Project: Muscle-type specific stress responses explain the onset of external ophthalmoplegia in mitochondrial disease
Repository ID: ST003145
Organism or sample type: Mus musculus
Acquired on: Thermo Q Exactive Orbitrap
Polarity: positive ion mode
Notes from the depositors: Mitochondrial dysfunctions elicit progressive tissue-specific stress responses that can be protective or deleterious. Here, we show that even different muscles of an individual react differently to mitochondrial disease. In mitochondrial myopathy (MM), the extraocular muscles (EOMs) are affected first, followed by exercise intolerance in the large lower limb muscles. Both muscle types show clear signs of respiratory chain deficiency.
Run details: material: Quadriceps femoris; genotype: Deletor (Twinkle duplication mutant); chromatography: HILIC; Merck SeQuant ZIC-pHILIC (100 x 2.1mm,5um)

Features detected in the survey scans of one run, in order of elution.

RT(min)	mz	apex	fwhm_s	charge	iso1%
7.28	227.114	2.1e6	34	1	11
7.28	234.077	2.1e6	42	1	9
7.28	124.059	2.4e5	38	-	-
7.28	198.185	1.6e5	8	-	-
7.28	261.121	1.5e5	25	-	-
7.30	78.956	2.5e6	14	-	-
7.30	156.077	1.3e5	22	-	-
7.32	473.178	1.6e5	19	-	-
7.34	174.149	4.3e5	21	-	-
7.34	250.892	1.9e5	13	-	-
7.34	298.097	1.5e5	36	-	-
7.34	212.085	1.3e5	9	-	-
7.40	266.866	2.5e5	32	-	-
7.42	190.107	1.6e6	77	-	-
7.42	116.107	1.5e6	5	-	-
7.42	239.139	1.4e6	81	-	-
7.42	229.165	6.4e5	35	-	-
7.42	320.207	5.1e5	14	1	21
7.42	173.042	2.9e5	16	-	-
7.42	171.028	2.2e5	12	-	-
7.42	167.107	1.9e5	11	-	-
7.42	193.134	1.9e5	36	-	-
7.42	199.064	1.6e5	8	-	-
7.42	207.103	1.6e5	11	-	-
7.42	186.113	1.5e5	20	-	-
7.42	174.113	1.4e5	15	-	-
7.42	203.139	1.4e5	13	-	-
7.42	227.070	1.4e5	21	-	-
7.42	253.105	1.3e5	11	-	-
7.42	111.055	1.2e5	21	-	-
7.42	160.096	1.2e5	19	-	-
7.44	74.097	2.0e6	9	-	-
7.44	249.061	8.8e5	12	1	18
7.44	289.054	2.0e5	13	-	-
7.44	160.037	1.4e5	12	-	-
7.45	265.035	1.1e6	14	1	14
7.45	72.081	3.8e5	11	-	-
7.45	409.187	1.6e5	10	-	-
7.45	117.057	1.2e5	9	-	-
7.47	123.055	2.7e6	59	-	-
7.47	144.081	1.5e6	10	1	14
7.47	287.017	4.1e5	14	-	-
7.47	118.065	4.1e5	10	-	-
7.47	86.060	3.8e5	56	-	-
7.47	288.139	3.1e5	15	-	-
7.47	80.954	2.7e5	21	-	-
7.47	143.073	2.7e5	10	-	-
7.47	147.064	1.4e5	16	-	-
7.47	163.112	1.4e5	32	-	-
7.49	170.060	1.1e6	14	1	13
7.49	182.048	6.5e5	13	-	-
7.49	144.982	3.0e5	81	-	-
7.49	206.095	1.7e5	12	-	-
7.51	243.053	8.5e5	13	1	16
7.51	138.061	4.8e5	10	-	-
7.51	227.079	2.5e5	12	-	-
7.51	405.142	1.9e5	9	-	-
7.51	182.093	1.4e5	14	-	-
7.51	176.011	1.4e5	15	-	-
7.53	287.135	2.3e6	15	-	-
7.53	146.060	1.7e6	13	-	-
7.53	239.008	1.6e6	12	-	-
7.53	140.144	1.4e6	29	1	13
7.53	159.092	1.1e6	13	-	-
7.53	81.045	8.1e5	18	-	-
7.53	245.017	6.9e5	11	-	-
7.53	281.009	5.9e5	14	-	-
7.53	132.081	4.7e5	13	-	-
7.53	140.059	3.8e5	12	-	-
7.53	302.991	3.7e5	18	-	-
7.53	261.145	3.1e5	14	-	-
7.53	105.042	2.8e5	16	-	-
7.53	336.159	2.7e5	36	-	-
7.53	162.076	2.1e5	15	-	-
7.53	138.098	2.0e5	12	-	-
7.53	160.076	2.0e5	14	-	-
7.53	244.129	2.0e5	13	-	-
7.53	130.065	1.9e5	12	-	-
7.53	142.065	1.9e5	9	-	-
7.53	416.185	1.8e5	12	-	-
7.53	136.062	1.8e5	23	-	-
7.53	101.060	1.5e5	25	-	-
7.53	212.085	1.4e5	6	-	-
7.53	229.247	1.4e5	36	-	-
7.53	71.049	1.3e5	6	-	-
7.55	223.034	2.2e6	12	1	6
7.55	260.990	1.1e6	11	1	9
7.55	286.115	7.5e5	23	1	14
7.55	257.125	6.8e5	19	-	-
7.55	298.151	4.3e5	16	-	-
7.55	147.077	2.4e5	15	-	-
7.55	245.161	1.4e5	14	-	-
7.55	282.972	1.4e5	12	-	-
7.55	192.175	1.3e5	32	-	-
7.57	276.964	7.3e5	12	-	-
7.57	218.079	1.9e5	13	-	-
7.57	298.946	1.8e5	12	-	-
7.57	241.007	1.5e5	7	-	-
7.59	191.111	1.6e5	27	-	-
7.61	116.102	3.1e5	9	-	-
7.61	551.184	1.6e5	14	-	-
7.61	208.134	1.6e5	14	-	-
7.63	99.081	1.5e6	6	-	-
7.63	80.954	2.9e5	36	-	-
7.63	229.139	1.5e5	13	-	-
7.63	236.150	1.4e5	14	-	-
7.65	246.095	6.2e5	18	-	-
7.65	194.048	1.7e5	22	-	-
7.65	258.109	1.5e5	14	-	-
7.65	223.108	1.4e5	13	-	-
7.67	255.145	8.3e5	21	-	-
7.67	225.116	4.2e5	20	1	20
7.67	180.087	4.1e5	13	-	-
7.67	116.113	2.7e5	15	-	-
7.67	205.119	2.4e5	16	-	-
7.67	118.114	1.5e5	16	-	-
7.69	116.102	4.8e5	12	-	-
7.69	116.075	1.6e5	16	-	-
7.73	99.081	2.1e6	12	1	6
7.73	220.118	3.5e5	14	-	-
7.73	339.213	1.4e5	13	-	-
7.75	262.069	2.1e6	19	1	8
7.75	305.064	1.9e5	9	-	-
7.75	222.149	1.8e5	20	-	-
7.75	256.149	1.3e5	23	-	-
7.77	112.051	2.5e6	5	-	-
7.77	284.134	1.1e6	9	1	10
7.77	116.111	4.8e5	13	-	-
7.77	282.840	3.8e5	43	-	-
7.77	225.132	3.7e5	26	-	-
7.77	188.092	3.6e5	13	-	-
7.77	130.061	1.4e5	14	-	-
7.77	175.072	1.4e5	16	-	-
7.77	384.215	1.4e5	27	-	-
7.79	177.087	8.6e5	21	1	9
7.79	200.894	6.9e5	42	-	-
7.79	162.113	4.3e5	29	-	-
7.79	188.128	3.9e5	15	-	-
7.79	300.192	3.9e5	27	-	-
7.79	117.104	2.8e5	19	-	-
7.79	70.065	2.5e5	6	-	-
7.79	229.140	2.1e5	15	-	-
7.81	129.102	1.1e6	12	1	11
7.81	72.081	3.8e5	9	-	-
7.81	295.129	2.2e5	14	-	-
7.81	174.096	1.5e5	16	-	-
7.82	266.075	1.1e6	12	1	11
7.82	234.961	1.7e5	13	-	-
7.84	228.953	7.7e5	13	1	9
7.84	212.979	6.6e5	12	-	-
7.84	153.041	4.5e5	12	-	-
7.84	304.031	3.9e5	12	-	-
7.84	359.193	2.3e5	9	-	-
7.84	197.005	1.4e5	13	-	-
7.86	487.178	1.1e6	9	1	21
7.86	250.934	6.5e5	12	-	-
7.86	320.005	6.0e5	14	1	14
7.86	268.907	1.9e5	13	-	-
7.86	455.181	1.6e5	11	-	-
7.88	173.092	2.2e6	15	-	-
7.88	367.144	1.2e6	15	1	18
7.88	266.908	7.9e5	12	-	-
7.88	190.997	3.5e5	14	-	-
7.88	246.079	2.5e5	15	-	-
7.88	228.069	2.5e5	16	-	-
7.90	123.055	2.7e6	51	-	-
7.90	61.040	2.4e6	41	-	-
7.90	148.097	2.0e6	14	1	7
7.90	82.053	1.7e6	23	1	6
7.90	134.118	1.7e6	19	1	7
7.90	178.107	1.2e6	13	-	-
7.90	59.061	1.0e6	57	-	-
7.90	127.050	5.4e5	9	-	-
7.90	122.946	4.2e5	57	-	-
7.90	166.086	3.8e5	6	-	-
7.90	189.124	3.0e5	9	-	-
7.90	175.002	2.8e5	11	-	-
7.90	155.010	2.8e5	13	-	-
7.90	357.152	1.9e5	9	-	-
7.90	105.068	1.7e5	7	-	-
7.90	144.102	1.5e5	8	-	-
7.90	230.922	1.4e5	11	-	-
7.90	218.212	1.4e5	6	-	-
7.90	139.073	1.3e5	18	-	-
7.92	218.114	8.6e5	13	1	11
7.92	84.911	5.8e5	62	-	-
7.92	265.138	3.0e5	16	-	-
7.92	138.066	2.9e5	67	-	-
7.92	215.139	2.9e5	14	-	-
7.92	160.043	1.3e5	19	-	-
7.94	201.087	1.5e5	18	-	-
7.96	260.053	1.9e5	20	-	-
7.96	200.103	1.8e5	13	-	-
7.96	293.161	1.7e5	30	-	-
7.96	256.070	1.7e5	14	-	-
7.98	96.928	2.0e6	13	-	-
7.98	58.065	1.9e6	7	-	-
7.98	285.156	3.9e5	13	-	-
7.98	186.185	2.8e5	30	-	-
7.98	204.087	2.6e5	21	-	-
